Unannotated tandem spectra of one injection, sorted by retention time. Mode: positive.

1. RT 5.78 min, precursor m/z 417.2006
400.419 31
399.374 100
398.447 26
387.405 10
385.326 17
383.460 10
382.314 12
381.363 21
375.341 7
372.296 35
371.352 40
370.300 18
364.426 7
359.383 17
354.367 23
353.320 38
347.320 9
343.388 10
335.386 7
329.331 11
326.289 6
323.340 8
301.243 8
299.123 6
271.298 9
269.317 13
265.196 6
253.319 6
223.247 13
211.228 7
197.165 6
183.191 7
169.191 7
153.167 7
123.122 10
109.067 7

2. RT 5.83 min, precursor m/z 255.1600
240.257 6
239.244 2
237.888 16
237.238 100
225.265 3
223.238 5
219.207 16
213.197 3
209.234 15
199.176 3
193.190 3
171.205 2
163.213 2
143.102 6
137.149 22
123.082 26
119.110 4
95.077 3

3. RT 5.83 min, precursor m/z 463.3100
446.272 100
445.463 73
444.394 5
431.291 22
428.447 5
427.457 8
418.387 7
417.374 6
405.410 56
403.414 7
400.372 14
399.431 8
389.349 10
387.385 24
382.412 6
371.311 6
369.341 18
351.382 9
330.352 5
329.370 6
320.388 5
292.294 14
257.273 7
256.264 6
255.260 10
215.228 7
211.018 6
197.141 6
195.198 5
179.163 6
172.213 11
171.222 41
139.072 6
137.143 5
123.142 11
112.930 4

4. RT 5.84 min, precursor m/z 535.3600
527.030 24
517.521 80
503.518 84
501.608 17
477.495 53
475.517 18
461.452 29
459.355 100
447.472 10
445.480 11
443.465 12
441.386 52
429.481 10
425.393 17
423.279 44
419.413 14
405.434 9
403.401 29
389.384 18
387.450 23
385.467 11
343.375 25
329.371 40
313.292 23
285.245 10
271.299 24
267.285 9
251.299 48
229.282 49
215.202 48
213.228 23
211.209 56
195.167 20
181.224 19
157.127 10
123.146 23

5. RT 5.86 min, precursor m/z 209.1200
192.172 3
151.158 13
149.167 66
133.073 3
123.101 100
121.116 3
113.083 12
108.985 6

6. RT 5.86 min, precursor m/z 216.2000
199.930 76
189.210 100
186.241 5
184.220 3
175.186 2
164.120 8
161.153 6
141.918 3
110.088 5
97.068 9

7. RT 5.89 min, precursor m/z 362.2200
346.093 5
345.300 62
344.325 100
343.348 5
332.340 7
330.184 6
327.299 32
317.288 22
316.395 10
303.298 5
299.267 22
288.260 5
285.313 23
283.329 6
271.325 5
255.190 11
254.213 8
253.263 9
227.290 11
211.230 5
207.209 5
195.224 4
171.153 4
167.206 7
157.092 12
153.197 5
141.114 12
139.174 13
127.143 9
123.074 17
121.099 6
111.147 11
99.071 14
97.121 17

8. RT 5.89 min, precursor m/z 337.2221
337.225 4
320.221 5
320.161 7
306.253 11
298.112 2
293.204 100
292.202 12
254.113 48
236.102 6
226.129 39
140.107 3

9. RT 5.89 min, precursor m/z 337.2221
323.308 2
321.317 59
320.299 8
307.145 2
306.340 61
294.094 5
293.284 100
292.311 19
254.221 14
236.119 3
226.151 3

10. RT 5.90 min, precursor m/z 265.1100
248.304 3
247.214 100
237.236 5
234.203 4
233.202 11
232.255 6
229.189 7
223.181 7
219.249 10
207.216 6
205.180 6
201.219 3
181.167 4
167.205 2
163.123 4
149.107 51
137.134 5
123.118 4

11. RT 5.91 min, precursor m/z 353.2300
336.348 43
335.341 100
334.404 5
321.385 16
317.347 16
308.275 5
307.283 7
295.283 26
293.302 22
283.272 22
279.325 17
277.339 7
275.121 4
265.281 4
253.238 5
241.905 5
241.240 33
223.277 5
221.209 17
219.277 4
211.240 14
209.172 5
195.197 16
193.184 6
185.185 4
183.232 8
181.208 7
179.194 9
177.210 4
167.182 4
165.100 7
140.170 5
137.073 8
123.162 19
121.082 4
109.114 6

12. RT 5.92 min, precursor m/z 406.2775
390.452 30
389.442 100
388.400 17
375.371 7
372.408 15
362.376 23
361.334 12
349.367 14
348.253 3
347.383 7
343.368 7
334.411 13
333.408 4
332.411 4
330.398 4
321.383 3
320.362 27
304.292 43
293.207 8
292.358 59
291.349 3
269.298 5
251.306 5
157.118 5
155.106 3
140.138 3
137.037 3
113.149 5

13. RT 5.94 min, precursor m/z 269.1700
252.315 5
251.284 100
237.267 2
233.260 22
223.218 9
209.825 3
209.172 23
207.256 3
205.216 6
195.207 2
181.082 3
139.048 3
125.155 2

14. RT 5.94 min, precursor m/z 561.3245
561.318 100
501.339 33
487.283 30
445.238 3
441.281 7
429.245 22
427.266 15
413.251 5
383.239 5
371.209 9
369.224 45
355.208 14
353.226 4
313.197 4
313.162 10
311.182 48
309.203 6
297.167 17
295.187 6
293.171 4
255.156 11
255.120 12
253.140 44
239.125 15
237.146 8
235.130 3
223.130 3
197.114 15
195.098 32
183.062 3
181.083 14
179.104 5
140.080 6
139.073 9
137.057 5
123.041 5

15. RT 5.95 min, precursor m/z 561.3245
543.489 14
529.536 10
503.544 8
501.502 89
500.490 7
487.424 100
483.491 4
469.447 6
445.303 7
443.437 8
441.425 21
429.387 67
428.406 5
427.406 30
423.383 10
413.350 6
383.404 11
371.332 18
369.344 69
365.420 5
355.408 13
353.326 7
325.334 5
313.248 15
311.283 63
309.342 7
297.244 13
295.296 9
293.280 5
255.230 21
253.210 45
239.228 14
237.173 6
197.206 8
195.167 24
181.194 9

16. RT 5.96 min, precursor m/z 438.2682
423.521 6
422.189 3
421.349 27
420.384 100
410.327 4
406.384 15
404.444 3
403.379 10
402.131 9
393.427 15
392.404 35
391.417 3
387.413 10
380.393 12
378.370 7
376.343 3
375.423 9
374.354 5
350.432 9
339.352 5
335.344 4
325.387 8
312.243 3
306.319 3
294.214 3
289.305 4
287.295 3
270.270 3
267.264 3
255.212 3
170.195 3
157.199 4
141.162 4
123.143 9
115.085 3
113.146 6

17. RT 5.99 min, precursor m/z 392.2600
375.422 25
374.439 66
373.435 24
364.406 14
360.328 9
357.392 10
347.427 7
341.397 15
334.387 7
329.990 3
329.225 100
327.699 6
320.384 4
318.329 5
313.384 4
311.308 10
308.323 3
295.359 24
290.247 13
289.321 9
261.143 3
215.148 3
211.215 5
181.218 5
153.138 4
141.141 9
137.079 6
135.041 4
127.114 5
125.117 4
123.077 11
115.132 5
113.129 18
111.118 8
99.088 11
97.133 11

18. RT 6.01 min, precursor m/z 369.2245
354.423 28
351.364 100
350.396 20
337.352 44
325.384 6
324.401 9
322.402 7
312.348 5
311.329 20
309.302 30
296.259 9
295.300 28
294.314 5
293.291 10
277.339 5
268.279 4
267.305 8
256.313 6
255.253 8
251.235 10
225.179 5
223.256 6
221.240 5
211.238 6
209.193 5
197.233 12
183.188 8
181.177 6
177.217 10
155.192 6
141.113 5
123.046 15
99.116 5

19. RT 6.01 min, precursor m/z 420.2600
403.355 68
402.353 100
401.442 20
388.301 13
385.377 40
384.380 8
375.316 62
374.335 15
362.313 15
357.271 26
344.381 9
343.362 7
341.331 20
339.294 10
329.300 8
323.318 7
321.304 11
318.266 10
299.268 6
257.215 8
227.285 7
216.224 7
199.224 6
171.209 10
169.151 11
157.166 9
155.094 9
141.067 6
139.154 8
125.147 6
123.073 20
115.081 7
113.129 13
111.092 20
99.104 10
97.118 8

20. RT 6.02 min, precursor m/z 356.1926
341.338 12
339.312 99
338.361 100
337.321 17
328.405 17
326.366 6
324.277 18
321.363 22
320.391 13
311.284 36
310.349 12
299.326 12
298.334 14
297.337 17
296.267 22
295.354 10
293.341 22
282.303 10
281.268 7
279.276 11
268.219 6
266.208 6
264.874 6
257.317 6
255.193 9
254.301 12
224.238 6
211.210 6
197.212 9
181.235 6
179.233 6
157.185 6
154.201 7
140.179 6
139.144 10
138.057 22

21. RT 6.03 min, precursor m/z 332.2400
316.219 6
315.304 41
314.390 65
297.290 9
287.349 18
276.143 9
269.328 20
259.181 4
257.716 4
243.306 3
239.240 4
218.200 3
192.232 2
173.187 3
171.187 9
169.212 100
153.094 3
152.081 4
140.961 4
123.162 13
113.111 44
99.129 4

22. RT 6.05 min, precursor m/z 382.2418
367.410 5
365.362 27
364.334 100
350.337 25
348.276 4
347.380 4
346.425 5
338.178 4
337.290 56
336.321 11
335.400 3
324.384 8
323.351 4
308.373 5
307.384 5
294.261 7
268.296 3
265.290 3
228.284 9
155.149 16
141.177 3
140.158 3
137.108 3
125.132 5
97.120 4

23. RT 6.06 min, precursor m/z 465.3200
438.219 4
402.230 5
391.212 4
292.200 12
228.884 4
228.822 4
209.151 5
195.164 4
177.850 4
174.148 97
156.138 100
147.067 4
146.117 14
140.143 5
137.096 5
130.023 4
128.107 12
123.080 9
121.913 4
121.100 6
111.080 3
106.926 4
99.044 6
97.064 6

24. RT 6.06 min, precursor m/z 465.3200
448.381 20
447.477 100
433.389 9
430.515 4
429.477 3
420.249 10
418.791 2
407.412 18
405.420 11
402.434 7
393.328 2
392.349 2
391.421 8
390.274 2
389.388 9
378.461 9
371.458 6
368.405 3
352.380 3
349.363 3
337.388 3
295.078 3
292.341 26
291.333 3
279.274 2
251.178 3
184.975 3
179.140 4
175.019 2
174.188 25
157.144 3
156.114 11
146.161 3
137.081 3
127.929 3
123.131 7

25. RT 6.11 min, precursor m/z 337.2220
321.677 7
319.388 100
307.288 3
301.368 5
293.203 9
291.335 6
281.345 3
280.239 3
279.249 11
254.173 2
253.285 31
235.146 3
225.104 3
183.220 3
140.152 4
139.125 3
137.151 3
123.140 8

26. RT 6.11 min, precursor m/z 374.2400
365.189 4
358.412 7
357.381 93
356.411 77
330.394 4
329.314 43
314.392 10
311.359 100
300.361 13
292.346 8
291.333 71
290.359 9
289.262 6
263.198 4
251.306 10
210.250 4
188.215 4
183.216 9
167.081 4
165.185 5
137.176 4
123.083 10

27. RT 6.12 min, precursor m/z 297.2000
280.248 8
279.317 100
269.324 2
266.141 3
265.287 51
261.278 14
251.240 7
243.302 2
239.212 12
238.269 3
237.290 24
197.075 4
196.147 3
169.191 5
165.182 3
151.088 3
137.082 3
123.121 4

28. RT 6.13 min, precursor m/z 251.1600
232.264 7
223.267 17
219.208 5
216.085 2
215.210 35
209.269 31
197.223 3
195.214 13
192.037 7
191.181 38
188.097 5
187.184 15
181.170 7
179.889 2
179.181 16
177.191 10
175.193 12
167.158 4
165.122 5
163.210 4
155.156 6
150.126 6
149.105 16
137.147 6
133.040 3
129.148 17
127.099 5
125.088 5
123.148 100
121.160 8
113.113 11
111.052 8
109.129 9
97.100 2

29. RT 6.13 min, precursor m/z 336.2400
318.184 15
308.196 2
294.208 2
266.182 2
252.133 100
224.138 5
207.113 7
164.107 3
151.050 12
123.055 4
102.091 3

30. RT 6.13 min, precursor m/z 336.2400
319.362 4
318.340 100
308.312 13
273.308 4
252.261 54

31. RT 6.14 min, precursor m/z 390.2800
373.303 44
372.383 94
371.420 7
359.269 8
355.406 9
345.420 24
332.324 7
331.404 5
330.351 9
327.278 100
316.374 7
309.367 9
306.350 5
302.377 4
293.357 43
292.331 27
291.359 4
288.316 4
287.298 15
277.314 9
269.309 6
267.236 4
237.233 4
227.125 6
209.228 22
197.203 6
191.234 6
185.177 5
177.210 9
171.143 4
169.170 28
151.073 7
141.114 5
139.184 8
123.133 18
111.141 5

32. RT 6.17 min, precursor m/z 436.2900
419.358 15
418.456 44
417.803 5
408.401 2
404.452 6
401.399 9
395.661 3
392.318 5
391.451 100
378.435 9
376.452 5
373.406 22
359.400 4
352.419 4
336.268 5
335.372 8
334.356 6
310.220 2
292.336 15
209.984 3
181.176 3
156.960 3
129.153 2
116.156 3
115.097 2
99.013 4

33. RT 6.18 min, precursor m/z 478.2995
463.524 7
462.480 12
461.512 100
460.549 17
448.432 8
447.466 39
438.903 52
437.776 5
434.461 10
421.450 27
420.516 12
419.418 13
416.491 13
415.457 25
405.409 5
403.410 27
394.968 12
392.436 40
391.478 48
385.236 17
379.400 6
378.449 7
367.453 18
365.443 31
350.812 14
339.406 11
338.388 8
334.353 10
328.892 6
320.372 12
306.729 8
265.308 7
160.101 34
141.176 10
140.185 14
123.103 6

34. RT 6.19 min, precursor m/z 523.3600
506.323 13
505.405 100
491.442 33
482.819 70
481.694 7
478.508 8
465.450 64
464.830 14
463.418 24
460.429 16
449.373 13
447.304 97
442.417 6
438.846 18
435.529 6
429.327 39
411.402 49
410.390 9
394.900 24
393.460 15
350.876 38
349.174 7
328.826 10
306.837 21
295.366 6
284.734 7
277.285 7
215.268 21
195.200 6
183.178 7
181.163 24
157.127 13
140.174 6
137.020 6
123.093 26
121.122 15

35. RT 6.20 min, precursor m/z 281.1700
263.888 8
263.261 100
249.261 5
245.206 8
239.235 3
235.242 21
223.235 15
221.205 5
211.178 4
209.150 2
205.243 3
169.164 5
155.162 3
153.145 2
137.060 3
123.123 3

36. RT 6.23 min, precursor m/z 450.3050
433.366 16
432.457 51
418.404 5
415.337 8
405.437 24
404.331 4
399.481 8
393.087 5
392.394 100
391.471 27
387.354 31
376.441 5
375.252 4
374.339 10
373.367 3
371.349 3
369.334 9
363.422 8
359.174 7
351.423 3
350.392 3
345.338 4
338.372 5
337.284 3
335.302 6
334.288 3
320.361 3
311.371 3
181.221 4
179.067 5
157.152 5
141.019 6
123.104 15
111.131 3
109.122 4
97.102 6

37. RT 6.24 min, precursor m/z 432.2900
415.384 100
414.413 93
413.449 11
400.407 12
397.355 31
387.333 27
386.394 7
381.367 6
379.310 7
374.417 9
372.266 10
369.426 56
359.381 14
358.393 7
355.281 7
348.368 5
344.158 17
343.305 6
330.339 8
329.339 8
320.302 5
311.220 6
255.266 10
253.272 7
225.251 6
211.176 9
195.163 9
183.115 6
181.119 7
169.206 8
157.110 7
139.171 6
123.130 18
121.156 5
109.101 6
95.120 7

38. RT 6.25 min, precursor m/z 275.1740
258.204 11
257.254 100
247.243 22
245.285 6
243.254 2
239.294 11
233.162 25
230.286 2
229.279 19
218.250 3
217.217 21
216.180 5
215.201 41
207.103 2
203.142 4
199.250 6
197.154 2
191.247 3
179.152 2
177.167 3
175.213 4
173.209 4
161.174 5
153.186 12
149.096 11
147.121 3
139.087 2
135.086 4

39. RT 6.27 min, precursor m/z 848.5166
768.307 4
767.611 100
766.241 2
749.633 19
723.652 3
705.581 3
679.530 8
661.559 8
635.586 2
617.531 2
591.516 4
573.478 4
547.418 3
529.435 3
503.352 6
485.499 2
459.377 4
419.413 2
375.277 4
331.216 6
287.233 3
243.165 2
199.182 11

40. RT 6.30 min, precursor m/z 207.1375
189.904 4
189.177 100
178.024 3
177.203 6
175.224 2
165.210 11
163.110 18
151.161 10
149.991 7
149.093 67
137.031 2
133.140 5
113.137 3
85.119 9

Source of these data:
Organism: Homo sapiens
Mass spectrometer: LTQ Orbitrap Velos
Run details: method: lipidomics LC-MS/MS positive mode, HSS T3 column, LTQ Orbitrap Velos; time: 0 h; material: primary human airway epithelial cells; treatment: mock infection
Title: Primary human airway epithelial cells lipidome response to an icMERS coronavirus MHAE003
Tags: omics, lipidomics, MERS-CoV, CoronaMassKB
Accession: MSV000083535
